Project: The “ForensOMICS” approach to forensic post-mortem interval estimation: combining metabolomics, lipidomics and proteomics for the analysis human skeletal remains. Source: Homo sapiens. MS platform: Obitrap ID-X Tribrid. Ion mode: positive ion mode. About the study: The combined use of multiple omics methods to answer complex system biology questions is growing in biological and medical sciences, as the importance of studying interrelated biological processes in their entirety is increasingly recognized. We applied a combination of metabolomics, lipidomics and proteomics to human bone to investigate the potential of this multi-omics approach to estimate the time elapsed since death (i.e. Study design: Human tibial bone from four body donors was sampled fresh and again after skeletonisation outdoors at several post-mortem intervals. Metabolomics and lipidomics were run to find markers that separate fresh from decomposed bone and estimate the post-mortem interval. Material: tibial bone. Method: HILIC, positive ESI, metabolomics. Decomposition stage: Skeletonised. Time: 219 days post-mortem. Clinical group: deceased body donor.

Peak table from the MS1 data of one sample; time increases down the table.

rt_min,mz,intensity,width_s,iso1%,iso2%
2.46,555.352,1.1e5,4,71,-
2.46,621.391,1.1e5,6,-,-
2.46,511.326,1.1e5,3,45,-
2.46,643.404,1.1e5,6,-,-
2.46,709.444,1.1e5,5,57,-
2.46,822.070,1.1e5,16,-,-
2.46,328.232,1.0e5,4,-,-
2.46,423.275,9.2e4,3,43,-
2.46,233.078,9.1e4,4,-,-
2.46,731.457,8.7e4,2,73,-
2.46,179.154,7.3e4,5,-,-
2.46,687.932,7.0e4,7,68,-
2.46,402.233,6.8e4,10,-,-
2.46,372.259,6.5e4,5,-,-
2.46,401.261,6.5e4,5,-,-
2.46,210.127,5.5e4,4,-,-
2.46,155.154,5.3e4,9,-,-
2.46,538.010,5.0e4,10,-,-
2.46,369.249,4.8e4,10,-,-
2.46,437.235,4.8e4,5,-,-
2.46,209.091,4.6e4,6,-,-
2.46,646.968,4.2e4,12,-,-
2.46,775.985,3.8e4,7,-,-
2.46,164.143,3.7e4,6,-,-
2.46,236.102,3.3e4,5,-,-
2.46,265.116,3.2e4,5,-,-
2.46,220.107,3.1e4,2,-,-
2.46,267.206,3.1e4,4,-,-
2.46,174.112,3.0e4,13,-,-
2.46,232.078,2.9e4,6,-,-
2.46,170.153,2.9e4,7,-,-
2.47,188.200,8.8e4,4,-,-
2.47,478.974,4.4e4,10,-,-
2.47,269.210,2.9e4,12,-,-
2.47,330.165,2.9e4,13,-,-
2.48,508.324,6.7e4,6,81,-
2.48,173.462,5.5e4,4,-,-
2.48,418.367,4.3e4,3,-,-
2.48,186.980,3.6e4,22,-,-
2.48,501.382,3.2e4,51,-,-
